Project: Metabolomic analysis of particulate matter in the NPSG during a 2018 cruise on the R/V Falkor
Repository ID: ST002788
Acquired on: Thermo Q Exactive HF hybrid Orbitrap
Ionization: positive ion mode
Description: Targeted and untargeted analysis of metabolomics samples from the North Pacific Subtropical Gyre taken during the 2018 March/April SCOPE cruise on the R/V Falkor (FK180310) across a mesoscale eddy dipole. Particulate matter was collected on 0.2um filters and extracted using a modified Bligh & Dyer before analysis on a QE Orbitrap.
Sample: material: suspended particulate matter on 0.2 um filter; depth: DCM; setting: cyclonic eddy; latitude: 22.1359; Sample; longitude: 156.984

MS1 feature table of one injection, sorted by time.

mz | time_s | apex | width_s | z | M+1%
348.967 | 830 | 1.1e5 | 33 | - | -
209.117 | 830 | 1.1e5 | 278 | - | -
213.149 | 830 | 9.8e4 | 474 | - | -
255.123 | 830 | 9.3e4 | 403 | - | -
215.164 | 830 | 9.0e4 | 332 | - | -
280.263 | 830 | 8.6e4 | 449 | - | -
232.154 | 830 | 8.5e4 | 262 | - | -
258.955 | 830 | 8.0e4 | 57 | - | -
286.001 | 830 | 7.4e4 | 30 | - | -
311.185 | 830 | 6.9e4 | 110 | - | -
367.094 | 830 | 6.8e4 | 22 | - | -
316.175 | 830 | 6.8e4 | 100 | - | -
196.097 | 830 | 6.2e4 | 98 | - | -
229.107 | 830 | 6.1e4 | 181 | - | -
191.107 | 830 | 6.1e4 | 19 | - | -
259.118 | 830 | 5.6e4 | 30 | - | -
140.107 | 830 | 5.5e4 | 28 | - | -
185.154 | 830 | 5.4e4 | 77 | - | -
209.154 | 830 | 5.3e4 | 243 | - | -
350.181 | 830 | 5.1e4 | 25 | - | -
184.105 | 830 | 4.8e4 | 10 | - | -
273.170 | 830 | 4.5e4 | 17 | - | -
225.123 | 830 | 4.2e4 | 8 | - | -
139.112 | 831 | 1.5e5 | 516 | - | -
241.143 | 831 | 1.3e5 | 410 | - | -
255.159 | 831 | 9.7e4 | 280 | - | -
242.977 | 831 | 8.8e4 | 48 | - | -
269.138 | 831 | 8.8e4 | 82 | - | -
285.005 | 831 | 5.5e4 | 40 | - | -
207.102 | 831 | 4.4e4 | 50 | - | -
175.112 | 831 | 4.3e4 | 14 | - | -
119.069 | 831 | 4.3e4 | 6 | - | -
124.084 | 831 | 1.3e5 | 481 | - | -
226.180 | 831 | 7.2e4 | 313 | - | -
222.149 | 831 | 4.4e4 | 330 | - | -
87.045 | 831 | 3.6e4 | 6 | - | -
93.070 | 832 | 1.1e5 | 580 | - | -
195.102 | 832 | 9.9e4 | 407 | - | -
315.180 | 832 | 4.7e4 | 41 | - | -
177.948 | 832 | 4.4e4 | 6 | - | -
360.238 | 833 | 5.3e4 | 19 | - | -
85.065 | 833 | 5.1e4 | 299 | - | -
223.023 | 833 | 4.6e4 | 6 | - | -
275.149 | 833 | 4.3e4 | 22 | - | -
122.105 | 833 | 4.2e4 | 15 | - | -
167.143 | 833 | 4.0e4 | 84 | - | -
390.212 | 833 | 3.9e4 | 9 | - | -
151.148 | 834 | 6.3e4 | 224 | - | -
187.144 | 834 | 5.3e4 | 225 | - | -
226.144 | 834 | 3.9e4 | 13 | - | -
126.091 | 834 | 3.4e4 | 19 | - | -
109.102 | 835 | 3.1e5 | 629 | - | -
172.097 | 835 | 6.5e4 | 167 | - | -
282.279 | 836 | 2.7e5 | 379 | - | -
276.196 | 836 | 2.1e5 | 454 | - | -
339.345 | 836 | 1.7e5 | 261 | - | -
285.170 | 836 | 9.0e4 | 78 | - | -
301.165 | 836 | 7.5e4 | 217 | - | -
131.070 | 836 | 6.9e4 | 302 | - | -
320.170 | 836 | 6.4e4 | 190 | - | -
299.149 | 836 | 5.9e4 | 45 | - | -
227.212 | 836 | 5.1e4 | 67 | - | -
173.117 | 836 | 4.2e4 | 13 | - | -
172.116 | 836 | 3.4e4 | 8 | - | -
285.030 | 837 | 5.2e4 | 29 | - | -
332.170 | 837 | 4.7e4 | 29 | - | -
436.254 | 837 | 4.6e4 | 232 | - | -
272.149 | 837 | 4.5e4 | 65 | - | -
285.133 | 837 | 4.4e4 | 7 | - | -
394.244 | 838 | 4.9e4 | 22 | - | -
93.022 | 838 | 4.3e4 | 14 | - | -
167.047 | 839 | 9.5e4 | 210 | - | -
184.030 | 839 | 9.3e4 | 267 | - | -
244.191 | 839 | 5.5e4 | 366 | - | -
287.149 | 839 | 4.0e4 | 6 | - | -
175.112 | 839 | 4.0e4 | 12 | - | -
420.259 | 840 | 6.1e4 | 173 | - | -
442.883 | 840 | 4.7e4 | 9 | - | -
226.107 | 840 | 4.1e4 | 46 | - | -
277.199 | 840 | 4.1e4 | 10 | - | -
223.945 | 841 | 2.8e5 | 5 | - | -
163.033 | 841 | 2.5e5 | 4 | - | -
85.077 | 841 | 1.7e5 | 5 | - | -
138.055 | 841 | 5.6e4 | 121 | - | -
401.869 | 841 | 5.5e4 | 5 | - | -
199.181 | 841 | 3.4e4 | 7 | - | -
165.064 | 842 | 7.0e4 | 11 | - | -
91.030 | 842 | 5.0e4 | 61 | - | -
390.212 | 842 | 4.3e4 | 7 | - | -
149.133 | 842 | 4.1e4 | 28 | - | -
119.069 | 842 | 4.0e4 | 8 | - | -
140.997 | 842 | 3.6e4 | 5 | - | -
81.070 | 843 | 8.0e4 | 383 | - | -
142.123 | 843 | 4.3e4 | 11 | - | -
272.186 | 843 | 4.2e4 | 13 | - | -
299.185 | 843 | 3.6e4 | 11 | - | -
186.160 | 843 | 3.6e4 | 9 | - | -
63.064 | 845 | 1.2e5 | 359 | - | -
297.049 | 846 | 3.8e4 | 5 | - | -
159.117 | 846 | 3.8e4 | 18 | - | -
153.127 | 848 | 4.1e4 | 20 | - | -
184.105 | 848 | 3.8e4 | 6 | - | -
183.138 | 849 | 5.9e4 | 254 | - | -
216.123 | 849 | 4.8e4 | 6 | - | -
313.164 | 849 | 4.3e4 | 139 | - | -
378.249 | 849 | 3.7e4 | 12 | - | -
103.087 | 850 | 2.4e5 | 9 | - | -
96.958 | 850 | 1.9e5 | 8 | - | -
117.103 | 850 | 1.1e5 | 12 | - | -
303.902 | 850 | 1.0e5 | 7 | - | -
149.082 | 850 | 4.7e4 | 9 | - | -
139.087 | 850 | 4.5e4 | 26 | - | -
160.097 | 851 | 4.5e4 | 35 | - | -
418.243 | 851 | 4.4e4 | 56 | - | -
280.176 | 851 | 3.8e4 | 33 | - | -
253.180 | 852 | 4.4e4 | 207 | - | -
318.155 | 852 | 3.9e4 | 12 | - | -
163.033 | 853 | 2.7e5 | 8 | - | -
112.087 | 853 | 2.3e5 | 7 | - | -
113.071 | 853 | 2.1e5 | 8 | - | -
109.076 | 853 | 2.0e5 | 8 | - | -
140.082 | 853 | 2.0e5 | 8 | - | -
117.066 | 853 | 1.8e5 | 7 | - | -
131.118 | 853 | 1.4e5 | 386 | - | -
189.160 | 853 | 1.3e5 | 20 | - | -
219.989 | 853 | 9.0e4 | 7 | - | -
195.025 | 853 | 8.1e4 | 46 | - | -
153.077 | 853 | 5.2e4 | 10 | - | -
228.159 | 853 | 4.6e4 | 62 | - | -
220.118 | 853 | 4.2e4 | 9 | - | -
153.102 | 853 | 4.2e4 | 12 | - | -
102.067 | 854 | 2.2e5 | 4 | - | -
281.936 | 854 | 4.9e4 | 52 | - | -
297.049 | 856 | 3.5e4 | 11 | - | -
126.091 | 856 | 3.4e4 | 8 | - | -
177.091 | 857 | 5.6e4 | 248 | - | -
266.160 | 857 | 4.3e4 | 190 | - | -
298.947 | 857 | 4.3e4 | 57 | - | -
105.954 | 857 | 4.1e4 | 22 | - | -
143.055 | 857 | 3.9e4 | 26 | - | -
119.069 | 858 | 4.3e4 | 12 | - | -
295.191 | 858 | 3.8e4 | 31 | - | -
357.191 | 858 | 3.6e4 | 6 | - | -
282.970 | 859 | 9.4e4 | 95 | - | -
142.123 | 859 | 4.2e4 | 44 | - | -
230.175 | 859 | 3.6e4 | 13 | - | -
364.233 | 860 | 9.4e4 | 240 | - | -
243.207 | 860 | 3.7e4 | 22 | - | -
106.066 | 862 | 3.6e4 | 11 | - | -
191.107 | 863 | 4.1e4 | 56 | - | -
346.186 | 863 | 3.6e4 | 12 | - | -
408.223 | 864 | 6.0e4 | 156 | - | -
336.202 | 865 | 2.2e5 | 322 | - | -
104.082 | 865 | 8.7e4 | 136 | - | -
313.143 | 865 | 5.7e4 | 223 | - | -
159.117 | 865 | 4.3e4 | 11 | - | -
223.097 | 865 | 3.8e4 | 11 | - | -
184.105 | 866 | 4.3e4 | 42 | - | -
90.055 | 866 | 4.0e4 | 38 | - | -
107.050 | 867 | 4.1e4 | 27 | - | -
332.207 | 868 | 7.7e4 | 172 | - | -
178.123 | 868 | 5.6e4 | 261 | - | -
139.087 | 868 | 4.3e4 | 33 | - | -
286.165 | 868 | 4.3e4 | 7 | - | -
149.133 | 869 | 4.7e4 | 45 | - | -
259.117 | 869 | 4.2e4 | 11 | - | -
275.149 | 869 | 4.2e4 | 44 | - | -
83.086 | 869 | 4.2e4 | 24 | - | -
101.108 | 869 | 4.1e4 | 20 | - | -
207.138 | 869 | 4.0e4 | 43 | - | -
143.107 | 869 | 3.9e4 | 57 | - | -
337.204 | 869 | 3.4e4 | 19 | - | -
62.982 | 870 | 1.2e5 | 5 | - | -
241.155 | 870 | 5.4e4 | 218 | - | -
179.143 | 870 | 4.6e4 | 235 | - | -
338.217 | 870 | 4.1e4 | 37 | - | -
216.123 | 870 | 4.0e4 | 19 | - | -
140.107 | 870 | 4.0e4 | 49 | - | -
117.103 | 870 | 3.9e4 | 12 | - | -
126.091 | 870 | 3.8e4 | 6 | - | -
143.067 | 870 | 3.7e4 | 14 | - | -
221.117 | 870 | 3.4e4 | 18 | - | -
133.097 | 871 | 5.8e4 | 28 | - | -
106.066 | 871 | 3.9e4 | 9 | - | -
297.049 | 872 | 4.3e4 | 13 | - | -
179.054 | 873 | 6.6e4 | 272 | - | -
346.222 | 873 | 6.4e4 | 268 | - | -
315.180 | 873 | 5.7e4 | 76 | - | -
285.030 | 873 | 5.3e4 | 123 | - | -
366.212 | 873 | 4.1e4 | 39 | - | -
231.116 | 873 | 3.4e4 | 17 | - | -
98.069 | 874 | 5.4e4 | 273 | - | -
132.965 | 874 | 4.3e4 | 9 | - | -
336.326 | 874 | 4.0e4 | 12 | - | -
318.155 | 874 | 3.7e4 | 34 | - | -
327.180 | 874 | 3.7e4 | 19 | - | -
249.185 | 874 | 3.6e4 | 18 | - | -
329.196 | 874 | 3.6e4 | 12 | - | -
184.075 | 874 | 3.4e4 | 15 | - | -
261.133 | 875 | 4.5e4 | 98 | - | -
155.107 | 876 | 1.9e5 | 628 | - | -
273.133 | 876 | 5.9e4 | 170 | - | -
280.175 | 876 | 4.4e4 | 17 | - | -
173.117 | 876 | 4.1e4 | 32 | - | -
331.175 | 876 | 4.1e4 | 9 | - | -
232.118 | 876 | 3.9e4 | 10 | - | -
165.064 | 878 | 8.0e4 | 13 | - | -
83.050 | 878 | 5.4e4 | 96 | - | -
84.081 | 878 | 4.8e4 | 15 | - | -
156.983 | 878 | 3.7e4 | 11 | - | -
174.113 | 878 | 6.7e4 | 252 | - | -
192.138 | 878 | 3.6e4 | 33 | - | -
207.073 | 879 | 4.1e4 | 30 | - | -
62.982 | 880 | 3.0e5 | 4 | - | -
290.196 | 880 | 7.3e4 | 298 | - | -
285.133 | 880 | 3.5e4 | 26 | - | -
259.117 | 881 | 4.5e4 | 6 | - | -
142.086 | 881 | 3.5e4 | 28 | - | -
83.086 | 883 | 3.7e4 | 5 | - | -
287.149 | 884 | 4.2e4 | 28 | - | -
124.004 | 885 | 2.2e5 | 4 | - | -
105.043 | 885 | 8.1e4 | 12 | - | -
102.067 | 885 | 7.0e4 | 36 | - | -
286.165 | 885 | 3.6e4 | 7 | - | -
105.066 | 885 | 3.4e4 | 15 | - | -
141.014 | 886 | 3.7e4 | 14 | - | -
225.123 | 886 | 3.7e4 | 19 | - | -
232.191 | 886 | 3.4e4 | 8 | - | -
172.133 | 887 | 7.0e4 | 426 | - | -
112.087 | 887 | 5.1e4 | 10 | - | -
406.243 | 888 | 5.5e4 | 215 | - | -
394.244 | 888 | 5.0e4 | 123 | - | -
175.112 | 888 | 4.2e4 | 171 | - | -
346.186 | 888 | 4.1e4 | 8 | - | -
279.159 | 888 | 4.1e4 | 26 | - | -
239.985 | 888 | 3.9e4 | 7 | - | -
105.954 | 888 | 3.8e4 | 18 | - | -
295.191 | 888 | 3.5e4 | 14 | - | -
243.207 | 888 | 3.4e4 | 20 | - | -
128.082 | 889 | 4.7e4 | 5 | - | -
153.102 | 889 | 4.0e4 | 22 | - | -
241.943 | 889 | 3.4e4 | 12 | - | -
250.128 | 890 | 6.3e4 | 319 | - | -
222.057 | 890 | 4.4e4 | 19 | - | -
226.108 | 890 | 4.2e4 | 16 | - | -
308.207 | 890 | 3.8e4 | 6 | - | -
143.055 | 890 | 3.6e4 | 23 | - | -
113.096 | 890 | 4.6e4 | 144 | - | -
226.144 | 890 | 3.4e4 | 21 | - | -
280.176 | 891 | 4.3e4 | 73 | - | -
277.199 | 891 | 4.3e4 | 58 | - | -
127.112 | 892 | 4.4e4 | 181 | - | -
87.045 | 892 | 4.3e4 | 19 | - | -
390.212 | 892 | 3.9e4 | 50 | - | -
271.008 | 893 | 3.6e4 | 13 | - | -
328.978 | 894 | 3.7e4 | 7 | - | -
112.062 | 895 | 4.9e4 | 31 | - | -
272.186 | 895 | 4.7e4 | 54 | - | -
220.118 | 895 | 4.5e4 | 41 | - | -
172.116 | 895 | 3.6e4 | 19 | - | -
135.067 | 895 | 3.4e4 | 7 | - | -
112.084 | 896 | 4.7e4 | 95 | - | -
160.097 | 896 | 4.4e4 | 47 | - | -
299.185 | 896 | 3.4e4 | 10 | - | -
324.202 | 897 | 9.2e4 | 274 | - | -
168.044 | 897 | 8.6e4 | 390 | - | -
169.050 | 897 | 8.2e4 | 289 | - | -
157.980 | 897 | 4.6e4 | 50 | - | -
159.117 | 897 | 4.1e4 | 23 | - | -
294.155 | 897 | 3.8e4 | 49 | - | -
259.118 | 897 | 3.4e4 | 11 | - | -
306.191 | 898 | 1.3e5 | 283 | - | -
352.233 | 898 | 6.0e4 | 127 | - | -
334.222 | 898 | 5.5e4 | 294 | - | -
350.181 | 898 | 5.0e4 | 67 | - | -
225.148 | 898 | 4.3e4 | 8 | - | -
378.249 | 898 | 4.1e4 | 20 | - | -
348.238 | 898 | 3.9e4 | 7 | - | -
96.056 | 898 | 3.9e4 | 13 | - | -
169.046 | 898 | 3.9e4 | 10 | - | -
207.102 | 898 | 3.8e4 | 20 | - | -
143.070 | 899 | 5.1e4 | 201 | - | -
126.091 | 899 | 3.4e4 | 8 | - | -
382.244 | 900 | 5.7e4 | 286 | - | -
165.127 | 900 | 5.0e4 | 325 | - | -
223.097 | 900 | 4.6e4 | 25 | - | -
335.189 | 900 | 4.6e4 | 71 | - | -
140.997 | 900 | 4.3e4 | 10 | - | -
202.108 | 900 | 4.0e4 | 14 | - | -
128.107 | 900 | 3.8e4 | 14 | - | -
232.118 | 900 | 3.4e4 | 27 | - | -
108.081 | 901 | 5.1e4 | 320 | - | -
327.180 | 901 | 4.1e4 | 19 | - | -
272.970 | 902 | 2.9e5 | 6 | - | -
153.127 | 903 | 4.7e4 | 113 | - | -
332.170 | 903 | 4.3e4 | 56 | - | -
183.113 | 903 | 3.4e4 | 20 | - | -
130.098 | 904 | 3.0e5 | 6 | - | -
96.958 | 904 | 2.4e5 | 6 | - | -
85.077 | 904 | 2.4e5 | 5 | - | -
124.004 | 904 | 2.3e5 | 6 | - | -
123.007 | 904 | 2.1e5 | 5 | - | -
103.087 | 904 | 1.7e5 | 11 | - | -
102.067 | 904 | 1.6e5 | 6 | - | -
112.087 | 904 | 1.4e5 | 8 | - | -
95.050 | 904 | 8.7e4 | 140 | - | -
101.108 | 904 | 7.6e4 | 9 | - | -
117.103 | 904 | 5.4e4 | 27 | - | -
138.066 | 904 | 4.8e4 | 17 | - | -
136.022 | 905 | 4.1e4 | 14 | - | -
418.243 | 905 | 3.9e4 | 20 | - | -
289.164 | 905 | 3.4e4 | 12 | - | -
297.049 | 906 | 5.7e4 | 39 | - | -
242.977 | 906 | 4.6e4 | 11 | - | -
143.067 | 906 | 4.2e4 | 73 | - | -
226.107 | 906 | 4.1e4 | 11 | - | -
260.186 | 906 | 3.4e4 | 9 | - | -
269.035 | 907 | 1.7e5 | 238 | - | -
350.217 | 907 | 9.5e4 | 242 | - | -
146.081 | 907 | 9.3e4 | 217 | - | -
165.064 | 907 | 7.7e4 | 7 | - | -
173.081 | 907 | 4.9e4 | 182 | - | -
225.148 | 907 | 4.7e4 | 94 | - | -
216.123 | 907 | 3.9e4 | 8 | - | -
271.008 | 907 | 3.9e4 | 19 | - | -
207.138 | 907 | 3.7e4 | 16 | - | -
107.050 | 907 | 3.5e4 | 7 | - | -
100.113 | 908 | 1.2e5 | 605 | - | -
294.191 | 908 | 5.4e4 | 284 | - | -
360.238 | 908 | 4.8e4 | 150 | - | -
390.249 | 908 | 4.5e4 | 17 | - | -
273.170 | 909 | 4.2e4 | 12 | - | -
220.118 | 909 | 4.1e4 | 7 | - | -
143.055 | 909 | 3.7e4 | 5 | - | -
71.050 | 909 | 3.6e4 | 8 | - | -
154.005 | 909 | 3.6e4 | 7 | - | -
318.155 | 909 | 3.5e4 | 29 | - | -
149.060 | 910 | 5.3e4 | 243 | - | -
121.966 | 912 | 4.4e4 | 6 | - | -
137.060 | 913 | 4.2e4 | 95 | - | -
169.122 | 914 | 6.4e4 | 376 | - | -
287.149 | 914 | 4.0e4 | 42 | - | -
404.265 | 914 | 3.3e4 | 8 | - | -
124.038 | 915 | 1.1e5 | 380 | - | -
352.197 | 915 | 5.7e4 | 212 | - | -
227.212 | 915 | 5.2e4 | 190 | - | -
290.269 | 915 | 4.4e4 | 27 | - | -
191.107 | 915 | 4.2e4 | 33 | - | -
156.983 | 915 | 3.7e4 | 17 | - | -
390.248 | 915 | 3.5e4 | 14 | - | -
327.180 | 915 | 3.4e4 | 9 | - | -
295.191 | 916 | 3.5e4 | 16 | - | -
408.259 | 916 | 3.4e4 | 6 | - | -
165.064 | 917 | 8.9e4 | 9 | - | -
364.197 | 917 | 5.3e4 | 201 | - | -
357.191 | 917 | 3.7e4 | 16 | - | -
142.123 | 918 | 4.1e4 | 59 | - | -
277.199 | 921 | 4.2e4 | 20 | - | -
294.155 | 921 | 4.1e4 | 19 | - | -
207.102 | 921 | 4.1e4 | 28 | - | -
117.102 | 921 | 3.7e4 | 12 | - | -
374.217 | 922 | 5.0e4 | 127 | - | -
337.205 | 922 | 3.8e4 | 39 | - | -
272.186 | 922 | 3.6e4 | 18 | - | -
350.181 | 923 | 4.4e4 | 154 | - | -
160.097 | 923 | 3.9e4 | 48 | - | -
225.123 | 923 | 3.8e4 | 9 | - | -
249.185 | 923 | 3.7e4 | 28 | - | -
261.946 | 924 | 3.9e4 | 7 | - | -
281.936 | 924 | 3.9e4 | 16 | - | -
300.180 | 924 | 3.8e4 | 13 | - | -
142.086 | 924 | 3.7e4 | 6 | - | -
106.065 | 924 | 3.4e4 | 16 | - | -
243.207 | 925 | 4.2e4 | 49 | - | -
91.030 | 925 | 4.2e4 | 102 | - | -
232.118 | 925 | 3.7e4 | 8 | - | -
286.165 | 925 | 3.7e4 | 22 | - | -
158.165 | 925 | 3.6e4 | 33 | - | -
366.212 | 926 | 4.0e4 | 44 | - | -
140.067 | 926 | 3.8e4 | 15 | - | -
203.091 | 926 | 3.8e4 | 7 | - | -
264.180 | 926 | 3.5e4 | 9 | - | -
304.212 | 926 | 3.7e4 | 6 | - | -
87.045 | 927 | 4.8e4 | 304 | - | -
159.117 | 927 | 3.5e4 | 14 | - | -
111.067 | 928 | 3.8e4 | 13 | - | -
205.144 | 928 | 3.7e4 | 16 | - | -
273.170 | 930 | 3.4e4 | 10 | - | -
165.064 | 936 | 7.4e4 | 7 | - | -
184.105 | 936 | 4.0e4 | 84 | - | -
139.087 | 936 | 3.9e4 | 15 | - | -
246.134 | 937 | 5.2e4 | 272 | - | -
226.144 | 937 | 4.1e4 | 11 | - | -
292.139 | 937 | 4.1e4 | 44 | - | -
418.244 | 937 | 4.1e4 | 14 | - | -
140.067 | 937 | 3.9e4 | 27 | - | -
207.073 | 937 | 4.4e4 | 34 | - | -
142.086 | 937 | 3.8e4 | 29 | - | -
237.112 | 937 | 3.4e4 | 12 | - | -
94.546 | 938 | 1.8e5 | 33 | - | -
